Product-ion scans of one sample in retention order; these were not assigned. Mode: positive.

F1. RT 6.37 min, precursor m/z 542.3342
137.0622 <445>
151.1514 <440>
167.1436 <758>
195.1763 <842>
221.1509 <501>
223.1689 <576>
292.2286 <805>
300.1443 <655>
302.1607 <4533>
303.1601 <781>
387.1886 <861>
506.3087 <576>
507.2868 <973>
522.3043 <973>
524.3206 <9999>
525.3254 <3645>
526.3250 <613>
540.3185 <1465>

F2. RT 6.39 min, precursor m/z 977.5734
294.9403 <51>
295.2002 <52>
341.2446 <53>
434.2844 <59>
497.2715 <289>
497.7725 <229>
499.2575 <55>
502.2683 <53>
504.2786 <164>
504.7817 <55>
596.3774 <111>
663.3773 <57>
879.5259 <51>
891.4995 <56>
959.5643 <54>
977.5681 <9999>

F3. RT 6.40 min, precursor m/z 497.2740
197.1684 <684>
226.9538 <786>
328.6924 <684>
334.1733 <695>
334.6819 <729>
349.6789 <684>
352.1882 <684>
383.2094 <1583>
407.6864 <684>
415.7522 <1470>
417.3517 <695>
437.7088 <706>
439.7641 <1470>
480.2922 <2563>
481.2820 <1082>
489.7889 <1059>
490.2686 <877>
497.2701 <9999>

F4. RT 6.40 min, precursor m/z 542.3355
154.0863 <1442>
193.1590 <1129>
195.1750 <1159>
205.1562 <1649>
223.1639 <1307>
292.2260 <1129>
300.1420 <1709>
302.1604 <7416>
303.1604 <1827>
320.2201 <1263>
507.2850 <1307>
507.4927 <1471>
522.3052 <1842>
523.3108 <2422>
524.3202 <9999>
525.3236 <3996>
526.3355 <1531>
540.3102 <3032>

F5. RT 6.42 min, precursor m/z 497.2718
159.1409 <412>
207.1745 <374>
226.9539 <374>
340.1737 <424>
348.1726 <450>
361.1719 <380>
383.2160 <805>
383.7209 <684>
405.1807 <526>
412.7415 <424>
431.7187 <570>
440.2615 <526>
468.9445 <406>
480.2966 <856>
481.3009 <710>
488.2764 <437>
490.2823 <532>
497.2708 <9999>

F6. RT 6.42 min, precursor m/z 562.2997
193.1590 <845>
226.1032 <1084>
279.1563 <1127>
281.1006 <1747>
300.1485 <1380>
308.1471 <1605>
322.1248 <1521>
324.1395 <1887>
336.1454 <1437>
376.2082 <2479>
378.2276 <1409>
380.1673 <831>
414.2010 <958>
490.2747 <3239>
491.2755 <958>
492.2903 <1450>
526.3303 <1028>
562.2990 <9999>

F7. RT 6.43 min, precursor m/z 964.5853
134.0973 <3559>
205.1369 <1728>
227.1436 <1605>
233.1286 <5327>
244.1327 <2304>
267.1697 <2037>
281.1841 <8539>
282.1874 <1810>
298.2089 <2551>
299.2009 <1728>
303.1711 <3332>
360.2420 <1420>
370.2365 <1893>
388.2220 <2571>
554.3492 <1810>
594.3201 <2202>
667.4367 <1584>
964.5779 <9999>

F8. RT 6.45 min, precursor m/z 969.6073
199.1439 <1443>
205.1350 <1488>
227.1388 <1882>
233.1309 <2345>
244.1328 <1972>
267.1701 <1376>
281.1856 <7157>
282.1871 <1488>
298.2097 <2580>
303.1718 <2052>
370.2332 <2920>
388.2231 <2964>
451.2873 <1623>
554.3536 <2220>
582.3906 <1443>
951.5861 <1499>
965.5718 <2536>
969.5999 <9999>

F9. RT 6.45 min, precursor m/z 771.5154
222.1135 <803>
276.1212 <6533>
277.1256 <639>
341.1417 <552>
344.2145 <532>
373.4311 <513>
390.2614 <7802>
391.2628 <2265>
394.2322 <552>
404.2401 <9999>
405.2428 <1481>
406.2360 <4626>
407.2363 <1365>
497.2647 <513>
498.2726 <619>
499.2709 <590>
592.7729 <552>
767.4656 <600>

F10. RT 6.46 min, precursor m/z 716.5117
166.0831 <1211>
176.0670 <886>
193.1562 <499>
222.1068 <652>
347.2232 <631>
349.2347 <2903>
350.2377 <917>
390.2612 <9999>
390.3207 <540>
390.4122 <519>
391.2645 <2983>
392.2646 <774>
416.1775 <478>
430.6587 <509>
478.2046 <570>
497.7726 <652>
504.2866 <733>
674.0757 <489>

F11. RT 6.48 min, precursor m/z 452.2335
128.9856 <747>
154.0176 <828>
202.0726 <1506>
210.0449 <1850>
214.0429 <885>
228.0545 <2057>
246.0658 <1161>
256.0837 <931>
284.0852 <1333>
286.0562 <759>
302.0906 <954>
348.1621 <1046>
351.2666 <977>
390.2605 <1965>
412.2281 <759>
422.1840 <804>
449.7765 <1241>
452.2307 <9999>

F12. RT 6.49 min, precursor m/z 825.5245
166.0839 <263>
222.1093 <288>
223.1174 <143>
390.2616 <9999>
391.2656 <2430>
392.2695 <460>
458.2485 <2401>
459.2512 <851>
460.2552 <176>
757.5322 <560>

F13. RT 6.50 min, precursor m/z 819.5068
246.0635 <1579>
256.0866 <1028>
274.0953 <1173>
284.0806 <3442>
302.0916 <2568>
390.2610 <9999>
391.1524 <1542>
391.2541 <1250>
409.1634 <3237>
410.1627 <1680>
437.1952 <2500>
448.2149 <974>
452.2301 <5644>
453.2361 <1327>
458.2493 <2514>
470.2438 <997>
816.5092 <1097>
819.5051 <4824>

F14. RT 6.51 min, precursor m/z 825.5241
166.0810 <140>
222.1065 <193>
390.2610 <9999>
391.2642 <2629>
392.2671 <531>
455.2439 <152>
458.2491 <5239>
459.2500 <1366>
460.2539 <121>
757.5323 <784>
758.5336 <355>
759.5427 <156>

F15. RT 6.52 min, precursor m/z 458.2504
144.0524 <351>
158.9249 <437>
166.0851 <2243>
167.0864 <459>
170.0399 <373>
188.0508 <394>
223.1350 <344>
232.0797 <373>
234.0730 <502>
254.0464 <387>
307.1784 <380>
345.2280 <344>
350.2684 <401>
388.2598 <401>
390.2615 <9999>
391.2638 <3713>
392.2660 <939>
412.2394 <466>

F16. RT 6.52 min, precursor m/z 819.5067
210.0409 <917>
238.0723 <1137>
284.0806 <3654>
302.0904 <2390>
306.1301 <1636>
390.2622 <9999>
391.1577 <1102>
391.2664 <1160>
409.1618 <3027>
438.1955 <1079>
451.2859 <963>
452.2303 <5209>
453.2327 <2088>
458.2447 <2135>
757.5297 <975>
815.5168 <1473>
816.5168 <1427>
819.4966 <4663>

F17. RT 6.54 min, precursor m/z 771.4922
179.1836 <666>
244.0522 <742>
276.1160 <1152>
298.9356 <651>
387.2603 <727>
390.2622 <2893>
391.2634 <1500>
392.3885 <818>
404.2376 <2954>
405.2534 <2015>
406.2336 <5361>
406.3026 <682>
407.2403 <833>
408.2373 <985>
547.8778 <757>
568.3210 <939>
674.1835 <788>
771.4813 <9999>

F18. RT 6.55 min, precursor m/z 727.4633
166.0858 <1390>
223.1141 <607>
226.9566 <670>
252.1591 <746>
277.1287 <619>
283.0912 <644>
345.2081 <759>
361.2354 <2844>
363.2093 <556>
389.1229 <644>
390.2611 <8964>
391.2680 <998>
392.2680 <998>
458.2563 <973>
572.2518 <594>
683.2993 <619>
713.2817 <632>
727.4556 <9999>

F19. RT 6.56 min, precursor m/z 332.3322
91.0563 <221>
92.0600 <113>
136.1146 <110>
147.1143 <94>
149.1807 <161>
207.1000 <149>
228.0887 <91>
239.2322 <103>
240.2674 <1782>
241.2281 <134>
241.2693 <216>
242.2679 <132>
247.0997 <115>
256.3071 <115>
288.9789 <120>
295.7306 <110>
297.1836 <91>
332.3308 <9999>

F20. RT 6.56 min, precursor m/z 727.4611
144.0835 <634>
158.8899 <476>
196.1274 <476>
250.1061 <585>
254.9102 <485>
271.1578 <515>
288.9247 <575>
345.2036 <505>
346.2138 <515>
361.1908 <505>
363.2628 <525>
390.2592 <3081>
391.2705 <1467>
406.2318 <515>
407.2299 <525>
452.8279 <476>
575.0460 <476>
727.4598 <9999>

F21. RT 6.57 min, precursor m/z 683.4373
198.0722 <979>
204.0977 <959>
257.1203 <1459>
257.1474 <1056>
289.0669 <1056>
345.2086 <940>
360.4233 <921>
371.1730 <1075>
390.2611 <3569>
395.7117 <1036>
474.2305 <921>
490.2002 <998>
499.2639 <998>
504.2822 <1478>
541.4360 <959>
543.7633 <998>
544.8731 <940>
683.4331 <9999>

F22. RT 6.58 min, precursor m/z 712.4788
128.9503 <535>
166.0844 <1539>
169.0268 <502>
176.0688 <655>
223.1114 <502>
303.0832 <644>
350.2747 <655>
388.2431 <1844>
390.2598 <9999>
390.3611 <568>
391.2664 <2632>
392.2671 <818>
428.7361 <502>
452.2732 <535>
518.8039 <579>
581.2817 <568>
635.3802 <524>
648.7700 <611>

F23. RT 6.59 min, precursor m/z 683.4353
208.1181 <430>
250.1125 <430>
292.2192 <393>
312.1733 <440>
319.2235 <412>
361.2061 <552>
383.2138 <505>
397.3050 <412>
462.2665 <561>
497.2815 <468>
497.7582 <393>
503.2416 <393>
504.7697 <393>
559.8275 <421>
563.3556 <486>
594.4609 <636>
616.9632 <430>
683.4323 <9999>

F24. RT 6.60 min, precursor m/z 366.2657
49.0288 <168>
65.0123 <165>
98.0957 <300>
111.0852 <157>
114.0557 <176>
142.0859 <2178>
142.1241 <171>
144.1020 <923>
167.1422 <280>
179.1831 <193>
207.1734 <386>
294.2445 <229>
296.9333 <157>
319.2141 <148>
350.2693 <9999>
351.2719 <1427>
352.2764 <244>
366.2657 <778>

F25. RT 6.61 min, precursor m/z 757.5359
166.0847 <393>
207.1287 <157>
222.1046 <335>
329.0031 <169>
369.2125 <143>
388.2454 <2104>
389.2495 <1031>
390.2605 <9999>
391.2661 <2401>
392.2686 <224>
396.2426 <152>
426.7276 <160>
463.0586 <181>
524.3041 <146>
608.7643 <154>
636.2036 <152>
689.2966 <149>
690.1591 <160>

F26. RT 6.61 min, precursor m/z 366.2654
98.0997 <199>
98.1284 <186>
109.1020 <264>
114.0556 <300>
123.0846 <189>
123.1255 <208>
142.0867 <2505>
143.0921 <182>
144.1021 <840>
165.1282 <182>
167.1414 <531>
207.1727 <391>
235.1252 <182>
314.1775 <212>
350.2696 <9999>
351.2740 <2749>
364.2196 <371>
366.2641 <505>

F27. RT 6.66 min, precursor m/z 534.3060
194.0716 <579>
256.0492 <414>
307.0986 <408>
308.1413 <1267>
324.1436 <459>
330.2025 <821>
348.2095 <414>
380.1671 <605>
444.2788 <452>
462.2823 <446>
463.2952 <465>
498.2844 <382>
508.2816 <516>
523.3246 <363>
524.3040 <452>
526.7587 <382>
532.3648 <376>
534.3031 <9999>

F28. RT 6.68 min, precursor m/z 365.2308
89.1124 <386>
98.0968 <386>
137.0952 <335>
142.0855 <2549>
144.1063 <379>
166.1616 <299>
179.1813 <379>
180.0187 <371>
207.1715 <765>
221.1802 <342>
232.8506 <328>
265.1429 <1172>
327.2111 <320>
350.2692 <9999>
350.3604 <379>
351.2756 <575>
363.2093 <1434>
363.2560 <633>

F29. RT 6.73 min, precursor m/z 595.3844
98.0337 <782>
171.0642 <756>
300.1487 <675>
320.1678 <621>
337.2454 <607>
339.1523 <675>
355.2354 <702>
383.0540 <702>
387.2609 <945>
396.1791 <621>
408.1676 <2712>
412.7377 <796>
422.1747 <634>
452.2480 <715>
500.2812 <661>
548.4146 <756>
593.3501 <823>
595.3790 <9999>

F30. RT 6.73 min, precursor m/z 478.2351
98.0594 <983>
145.1007 <890>
155.0870 <946>
156.0676 <890>
167.0634 <965>
194.0776 <835>
205.1313 <872>
222.1018 <816>
223.0176 <835>
229.0849 <853>
331.6618 <835>
362.2288 <1094>
389.2296 <946>
397.7455 <872>
410.2408 <909>
465.3871 <890>
476.2986 <9999>
478.2329 <5712>

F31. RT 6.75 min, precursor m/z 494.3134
109.0991 <884>
114.0563 <868>
140.0719 <1085>
151.1098 <775>
189.1634 <945>
190.0870 <868>
266.2249 <775>
266.9171 <976>
268.1378 <853>
286.1211 <2108>
288.1551 <930>
288.9164 <821>
316.1277 <837>
341.7448 <790>
384.2132 <1178>
404.2657 <790>
492.2714 <1116>
494.3086 <9999>

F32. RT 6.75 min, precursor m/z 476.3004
119.0844 <207>
138.0520 <225>
194.0830 <649>
195.0779 <210>
209.0839 <308>
252.1165 <210>
253.1274 <222>
304.9988 <236>
308.1466 <785>
309.1608 <195>
341.2141 <229>
344.2182 <1622>
345.2255 <225>
360.2042 <203>
362.2332 <578>
436.3068 <293>
458.2878 <218>
476.2975 <9999>

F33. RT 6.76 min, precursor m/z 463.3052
177.0879 <816>
188.0462 <816>
190.1199 <833>
194.9417 <884>
200.1053 <816>
215.0895 <765>
236.0933 <867>
243.9374 <867>
298.0075 <986>
371.1998 <833>
377.2060 <833>
391.2140 <799>
452.7770 <833>
459.2458 <799>
460.4009 <1293>
461.3338 <816>
461.4003 <850>
463.3028 <9999>

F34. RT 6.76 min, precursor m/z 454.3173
114.0535 <1354>
115.0760 <460>
137.1312 <232>
179.1782 <408>
207.1730 <265>
218.0889 <228>
228.1215 <725>
230.1371 <298>
266.2142 <202>
270.0936 <206>
276.2372 <213>
322.2320 <622>
390.2540 <519>
395.0783 <224>
436.3050 <9999>
436.4070 <265>
437.3088 <2376>
438.3122 <544>

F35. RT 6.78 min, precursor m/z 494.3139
107.0877 <296>
114.0562 <433>
123.0922 <290>
151.1088 <318>
160.0459 <296>
179.1809 <482>
207.1745 <433>
216.1210 <351>
286.0964 <312>
286.1275 <1457>
288.1436 <378>
296.2713 <296>
384.2092 <740>
393.2191 <296>
433.7492 <351>
492.2712 <301>
492.3481 <351>
494.3110 <9999>

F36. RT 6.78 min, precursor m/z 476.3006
127.1305 <165>
138.0515 <243>
194.0782 <366>
247.1683 <137>
250.1027 <168>
252.1433 <127>
308.1486 <312>
344.2186 <1107>
345.2197 <309>
362.2317 <390>
378.1881 <130>
390.2644 <234>
437.3125 <156>
447.2288 <146>
455.2957 <158>
458.2885 <262>
474.2841 <142>
476.2982 <9999>

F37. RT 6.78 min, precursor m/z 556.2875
160.0338 <2571>
163.0312 <756>
216.0588 <1835>
260.0845 <570>
302.1561 <453>
303.1681 <557>
340.2251 <653>
384.2094 <6308>
385.2144 <1553>
386.2151 <502>
425.4328 <474>
484.2614 <1388>
485.2653 <1092>
536.3300 <460>
538.2774 <797>
550.2625 <502>
553.3614 <495>
556.2845 <9999>

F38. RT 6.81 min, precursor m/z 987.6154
110.0575 <256>
134.0995 <242>
176.0708 <295>
432.1385 <300>
445.2613 <261>
462.2805 <590>
476.2976 <503>
476.3434 <295>
494.2979 <256>
495.2940 <252>
516.2969 <276>
516.3449 <271>
534.3027 <9999>
535.3058 <2086>
536.3097 <1007>
556.2834 <348>
564.7921 <286>
987.6027 <358>

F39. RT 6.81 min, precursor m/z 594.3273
176.0698 <1750>
241.1004 <1424>
295.1147 <1207>
322.1636 <1374>
338.1587 <2502>
378.1859 <791>
392.1619 <791>
393.1691 <851>
394.1826 <752>
425.1609 <950>
478.2048 <7182>
479.2075 <2295>
550.2659 <1781>
551.2736 <1463>
560.3138 <959>
592.2946 <940>
592.3428 <940>
594.3240 <9999>

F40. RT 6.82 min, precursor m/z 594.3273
176.0685 <576>
278.0974 <704>
295.1155 <576>
338.1582 <1897>
340.1741 <505>
358.1869 <599>
425.1615 <640>
450.1961 <529>
478.2044 <5673>
479.2091 <2342>
480.2071 <576>
550.2706 <3154>
551.2682 <599>
568.2766 <552>
576.3126 <787>
577.3102 <517>
592.2957 <740>
594.3248 <9999>

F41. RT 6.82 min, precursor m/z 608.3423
227.0859 <1339>
278.1038 <1564>
281.1001 <1682>
302.1761 <723>
308.1526 <794>
322.1301 <2014>
380.1637 <711>
381.1758 <1149>
392.1691 <3850>
393.1747 <1078>
394.1613 <770>
464.1875 <5898>
465.1930 <2595>
466.2014 <1481>
504.7965 <758>
566.2408 <723>
606.3174 <912>
608.3391 <9999>

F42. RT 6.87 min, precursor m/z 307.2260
107.9629 <735>
142.1287 <702>
168.0913 <833>
176.9661 <719>
193.1590 <898>
230.1312 <1111>
243.1360 <817>
248.1175 <719>
257.8804 <702>
263.2230 <817>
273.1113 <931>
276.0763 <735>
277.1853 <1356>
285.1514 <784>
300.9214 <735>
302.9030 <833>
305.1732 <784>
307.2251 <9999>

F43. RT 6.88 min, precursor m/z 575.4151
176.0701 <1207>
208.0979 <1187>
226.9539 <1167>
239.0875 <1086>
324.1477 <986>
336.1422 <1871>
338.1528 <2073>
340.1756 <925>
347.2268 <1046>
371.1907 <965>
396.8606 <1247>
406.2691 <945>
408.1628 <1468>
432.2131 <986>
482.8205 <1046>
539.3375 <1428>
556.3318 <1247>
575.4139 <9999>

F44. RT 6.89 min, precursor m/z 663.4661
158.9601 <763>
163.1149 <814>
209.0724 <678>
242.9778 <746>
359.2114 <898>
390.0740 <746>
390.2608 <1169>
464.1939 <915>
479.2454 <763>
530.2954 <1000>
542.1586 <729>
571.8572 <695>
594.3295 <678>
597.2006 <678>
619.1202 <796>
644.3113 <779>
648.6178 <695>
663.4633 <9999>

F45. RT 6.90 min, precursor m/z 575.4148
158.0555 <612>
217.0789 <524>
226.1210 <587>
313.2782 <549>
331.0782 <475>
334.2364 <487>
349.1728 <599>
386.1808 <662>
404.2575 <487>
407.8069 <475>
410.1857 <475>
411.1537 <762>
477.9650 <674>
486.1190 <537>
538.3233 <849>
539.6448 <599>
553.2769 <475>
575.4105 <9999>

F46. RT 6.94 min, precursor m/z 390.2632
149.0268 <245>
166.0827 <412>
182.0433 <208>
190.9772 <236>
222.1087 <449>
229.8084 <217>
308.2332 <213>
311.2948 <199>
313.3490 <208>
324.8824 <231>
333.8911 <204>
335.6974 <227>
346.8971 <204>
349.2773 <296>
351.2068 <222>
388.2293 <467>
388.7625 <222>
390.2609 <9999>

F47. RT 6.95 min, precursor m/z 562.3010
226.1093 <2073>
244.1646 <1908>
248.0886 <2928>
258.0627 <1809>
308.7996 <1547>
309.2159 <1514>
316.1919 <1645>
362.1558 <1710>
366.2622 <1580>
376.2126 <2337>
402.1398 <1612>
424.1741 <1514>
430.2577 <1710>
447.8189 <2139>
483.7747 <1580>
485.8388 <1580>
490.2757 <2467>
562.2971 <9999>

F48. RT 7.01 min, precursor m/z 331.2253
101.0579 <605>
138.0183 <443>
154.0130 <453>
169.0034 <594>
177.0428 <443>
194.0063 <453>
216.0392 <572>
228.0628 <540>
231.1317 <529>
240.2637 <561>
242.9405 <540>
256.0171 <507>
256.0490 <453>
272.9534 <443>
282.9676 <615>
293.1076 <475>
305.1552 <702>
331.2245 <9999>

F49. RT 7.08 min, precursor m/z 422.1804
112.1176 <549>
146.9358 <520>
199.0482 <511>
239.1830 <492>
288.9205 <975>
315.2861 <492>
350.2823 <795>
356.2805 <464>
357.6854 <511>
359.2153 <482>
376.9046 <464>
385.1707 <710>
388.0406 <464>
395.0389 <558>
419.2757 <520>
420.1847 <710>
420.2193 <577>
422.1781 <9999>

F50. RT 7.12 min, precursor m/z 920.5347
117.0688 <3376>
231.1016 <3376>
408.1530 <3247>
410.1620 <2986>
464.1906 <9999>
564.3160 <5322>
579.2971 <3051>
677.9787 <4609>
707.8024 <3310>
734.7200 <3247>
737.4361 <3181>
789.9973 <4804>
790.9742 <3247>
830.2071 <4480>
869.3622 <3247>
875.3818 <2986>
875.4796 <3506>
920.5264 <3701>

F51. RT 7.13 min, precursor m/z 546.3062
138.0518 <639>
154.0823 <266>
170.9678 <235>
186.1289 <271>
216.0071 <226>
219.1808 <280>
264.1603 <240>
269.1263 <217>
295.1900 <217>
360.2149 <3674>
361.2167 <954>
362.1484 <266>
474.2813 <1677>
475.2867 <723>
476.2891 <634>
518.0199 <217>
543.2927 <244>
546.3024 <9999>

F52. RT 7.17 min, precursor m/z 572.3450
160.0342 <3523>
177.0509 <1010>
203.0243 <577>
216.0600 <2156>
217.0684 <798>
322.2130 <603>
349.1766 <526>
366.1974 <586>
371.1799 <484>
384.2113 <8964>
385.2149 <2215>
386.2167 <509>
426.2126 <968>
480.2726 <518>
498.2790 <1511>
499.2848 <959>
554.3214 <696>
570.3002 <9999>

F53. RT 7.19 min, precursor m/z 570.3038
160.0334 <4558>
178.0533 <416>
216.0598 <1387>
234.0682 <394>
340.2245 <926>
384.2121 <9560>
385.2135 <2817>
386.2218 <460>
425.2334 <496>
478.2711 <590>
498.2777 <2424>
499.2835 <921>
508.3179 <438>
550.2756 <367>
552.2901 <653>
567.2970 <358>
568.2968 <389>
570.3000 <9999>

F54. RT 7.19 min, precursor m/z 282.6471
137.1359 <3239>
138.0238 <9999>
139.0333 <3352>
142.0884 <2898>
143.0327 <3239>
151.1489 <2842>
154.0123 <3069>
155.1101 <3239>
162.1351 <2842>
171.0277 <2842>
178.0241 <2898>
181.0992 <3466>
187.0641 <5058>
199.1027 <3352>
238.1344 <3579>
247.1404 <3239>
251.1964 <3693>
274.1404 <7782>

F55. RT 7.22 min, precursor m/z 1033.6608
179.1790 <292>
189.1607 <181>
207.1723 <295>
276.2313 <479>
277.2360 <191>
300.1418 <568>
302.1584 <881>
303.1632 <423>
304.2245 <155>
436.3066 <257>
494.3107 <367>
508.3262 <9999>
509.3280 <3315>
510.3307 <556>
511.3410 <169>
526.3365 <1553>
527.3406 <419>
1016.6420 <163>

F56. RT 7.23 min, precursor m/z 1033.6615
123.1164 <229>
179.1760 <292>
207.1730 <297>
276.2322 <453>
300.1429 <716>
302.1571 <937>
304.2295 <315>
436.3076 <222>
494.3094 <231>
508.3265 <9999>
509.3291 <3842>
510.3295 <598>
514.3414 <211>
526.3372 <1422>
527.3397 <503>
548.3178 <285>
1015.6258 <226>
1015.6666 <249>

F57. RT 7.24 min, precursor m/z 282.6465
97.1017 <5620>
109.0990 <4760>
128.9865 <4665>
138.0194 <4855>
139.9987 <5429>
152.0028 <5712>
154.0178 <7236>
187.0167 <6762>
190.0986 <9999>
198.0270 <4951>
210.0805 <4855>
215.0592 <5141>
229.1032 <5048>
233.1996 <5048>
266.1433 <4760>
268.0951 <4855>
274.1428 <7807>
275.1443 <5620>

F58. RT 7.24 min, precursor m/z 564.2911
182.0698 <488>
184.0301 <394>
210.0426 <890>
228.0594 <425>
250.1025 <441>
340.1759 <898>
358.1941 <528>
360.1830 <834>
361.1561 <410>
361.1885 <402>
364.2264 <441>
378.1917 <1456>
379.2026 <685>
396.2029 <402>
414.1492 <417>
496.2816 <402>
528.2799 <402>
564.2909 <9999>

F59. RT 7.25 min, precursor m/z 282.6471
138.0218 <9999>
143.0387 <7109>
153.0587 <4296>
162.9675 <3703>
181.0992 <3925>
201.1852 <6000>
207.1735 <6000>
210.1142 <4592>
233.0633 <4443>
233.1953 <4665>
251.1983 <6889>
252.2005 <5405>
263.0810 <3703>
268.0853 <4074>
273.7960 <3925>
274.1405 <4814>
277.2384 <5039>
280.1657 <3925>

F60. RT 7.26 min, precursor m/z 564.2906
154.0157 <867>
160.0338 <946>
322.1684 <1133>
340.1783 <798>
342.1841 <1113>
358.1885 <1232>
360.1212 <571>
360.1845 <1232>
378.1876 <808>
385.1525 <591>
385.2124 <630>
396.2057 <591>
531.7794 <818>
548.3264 <670>
561.3969 <867>
562.2943 <709>
562.3968 <621>
564.2894 <9999>

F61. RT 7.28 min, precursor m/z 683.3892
308.1423 <1317>
328.1408 <842>
330.1689 <980>
384.1757 <1944>
385.2113 <857>
392.1706 <2450>
393.1650 <918>
427.2193 <4348>
435.7668 <903>
490.2687 <1317>
499.2757 <1041>
506.5466 <888>
537.2543 <1286>
567.2657 <9110>
568.2683 <6000>
571.2898 <965>
665.3922 <950>
683.3862 <9999>

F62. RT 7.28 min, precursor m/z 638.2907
160.0352 <1814>
177.0621 <1089>
289.0704 <1129>
314.1599 <1069>
322.0589 <1129>
344.2405 <1189>
347.2122 <1109>
384.2114 <8466>
385.2146 <2600>
407.8917 <1311>
410.8798 <1432>
424.1385 <1330>
425.1335 <1109>
442.1439 <2137>
498.2855 <2197>
499.2755 <1532>
570.2993 <9999>
638.2871 <2157>

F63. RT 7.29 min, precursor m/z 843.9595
249.0686 <1025>
330.1376 <1175>
340.0363 <1089>
384.2104 <1731>
385.2269 <1132>
408.1651 <1068>
498.2731 <3076>
499.2844 <1816>
506.3092 <1025>
570.3000 <9999>
571.2935 <3398>
572.3038 <1688>
638.3025 <2500>
706.2694 <1346>
825.9344 <1239>
840.4291 <1025>
841.5397 <1196>
843.9494 <1261>

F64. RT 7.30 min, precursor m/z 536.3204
278.1419 <2096>
280.1507 <3039>
307.1388 <2346>
335.1722 <1692>
339.1595 <1250>
364.1733 <9076>
365.1789 <5961>
367.1609 <1443>
397.1768 <2480>
420.1975 <4921>
421.2018 <3789>
508.3286 <2289>
509.3331 <2346>
520.3328 <1731>
533.2777 <2192>
533.3870 <1404>
534.3045 <3654>
536.3176 <9999>

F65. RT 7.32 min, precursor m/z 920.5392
330.1229 <6293>
349.1841 <5742>
408.1670 <5927>
464.1886 <5742>
465.1905 <7128>
492.2957 <6020>
548.3179 <5834>
562.2999 <9999>
563.2952 <6572>
564.3174 <8520>
570.3126 <7035>
708.5699 <5556>
744.9730 <5000>
790.0014 <5742>
802.3983 <5278>
804.4129 <5371>
805.4155 <5371>
920.5290 <7406>

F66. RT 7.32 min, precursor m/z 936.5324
137.1357 <974>
232.0552 <1008>
464.1888 <2580>
464.2391 <1658>
498.2730 <1025>
508.3389 <1794>
548.3156 <1555>
563.3025 <1162>
570.2905 <2478>
580.3037 <1059>
765.3892 <1059>
774.3643 <2256>
775.3586 <1470>
820.4009 <991>
821.4087 <1111>
873.4697 <991>
934.5065 <1418>
936.5260 <9999>

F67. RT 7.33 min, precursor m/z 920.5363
214.0833 <3015>
330.1226 <3650>
384.2115 <3227>
408.1580 <3650>
464.1873 <5873>
492.2977 <3174>
510.3423 <3015>
536.3096 <3757>
562.2984 <4973>
564.3118 <5766>
565.3053 <3808>
576.2102 <2910>
604.1362 <2964>
788.0199 <2910>
789.9800 <3916>
804.4093 <3440>
918.5076 <5078>
920.5287 <9999>

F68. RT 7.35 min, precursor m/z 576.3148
149.0785 <572>
241.1011 <940>
250.1007 <940>
295.1207 <635>
317.1971 <661>
338.1552 <2210>
358.1859 <673>
412.1129 <559>
434.1017 <826>
442.2843 <572>
464.6826 <661>
529.4155 <788>
545.5372 <610>
548.3094 <699>
560.3309 <597>
573.3055 <622>
573.7766 <661>
576.3131 <9999>

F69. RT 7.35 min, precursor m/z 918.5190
151.1146 <3881>
181.1098 <3618>
302.1592 <7958>
384.2240 <3947>
387.0490 <3684>
464.1917 <9999>
498.2746 <4538>
524.3154 <4211>
540.3141 <8158>
548.3182 <5854>
558.3201 <8881>
559.3334 <3947>
562.2980 <7563>
564.3101 <4079>
580.3016 <3947>
619.3229 <4145>
852.3795 <3684>
918.5121 <8813>

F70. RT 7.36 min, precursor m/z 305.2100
128.9864 <1875>
138.0210 <4821>
156.0334 <2656>
172.0311 <1920>
190.1016 <2790>
207.1742 <2276>
215.0592 <2165>
233.0709 <1853>
251.0835 <1673>
268.0806 <1808>
274.1417 <6205>
276.0888 <2433>
276.1456 <2187>
283.1464 <9999>
292.1548 <3481>
294.1156 <1964>
294.1507 <7587>
303.1588 <2590>

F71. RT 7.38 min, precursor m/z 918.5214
244.0246 <4179>
392.1684 <4253>
408.1933 <4104>
467.9927 <5000>
493.2900 <6415>
498.2769 <4401>
524.3246 <5073>
541.3120 <7162>
542.3027 <4851>
548.3113 <8881>
558.3339 <8432>
562.3029 <5595>
564.3030 <5073>
565.3200 <4775>
677.9651 <4328>
802.3861 <4253>
805.4225 <4104>
918.5125 <9999>

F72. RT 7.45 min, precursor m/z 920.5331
171.1500 <3967>
229.1962 <3884>
249.1061 <4379>
324.1400 <3967>
330.1430 <3967>
399.3107 <4050>
411.1377 <4711>
464.1889 <4296>
486.1500 <4296>
511.2445 <7192>
560.2275 <4462>
564.3107 <9501>
570.7345 <4545>
611.2463 <4133>
625.0573 <3884>
770.0059 <5537>
789.9803 <7519>
802.4017 <9999>

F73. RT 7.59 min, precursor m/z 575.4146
146.0900 <987>
226.9502 <1097>
246.1212 <841>
247.1214 <859>
258.1871 <823>
270.1458 <914>
292.2291 <768>
371.1612 <768>
457.1536 <786>
487.3924 <823>
500.2732 <1444>
510.7229 <878>
516.2808 <1297>
522.8324 <1188>
530.3181 <786>
561.5801 <1005>
564.2812 <859>
575.4104 <9999>

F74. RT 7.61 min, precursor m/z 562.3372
160.0260 <944>
176.0697 <1092>
210.0443 <1037>
228.0497 <1296>
288.9214 <1333>
308.1468 <1573>
322.1547 <2481>
340.1804 <926>
344.2202 <2352>
394.1869 <1870>
476.2950 <1815>
477.3091 <1686>
490.3115 <1333>
493.6612 <981>
503.2549 <926>
559.3707 <1426>
560.3237 <1148>
562.3326 <9999>

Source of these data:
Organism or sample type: Cyanobacteria
Mass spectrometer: maXis
Preparation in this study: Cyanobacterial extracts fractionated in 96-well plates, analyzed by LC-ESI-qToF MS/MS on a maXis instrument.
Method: LC-ESI-qToF MS/MS, maXis
Title: Cyanobacteria
Repository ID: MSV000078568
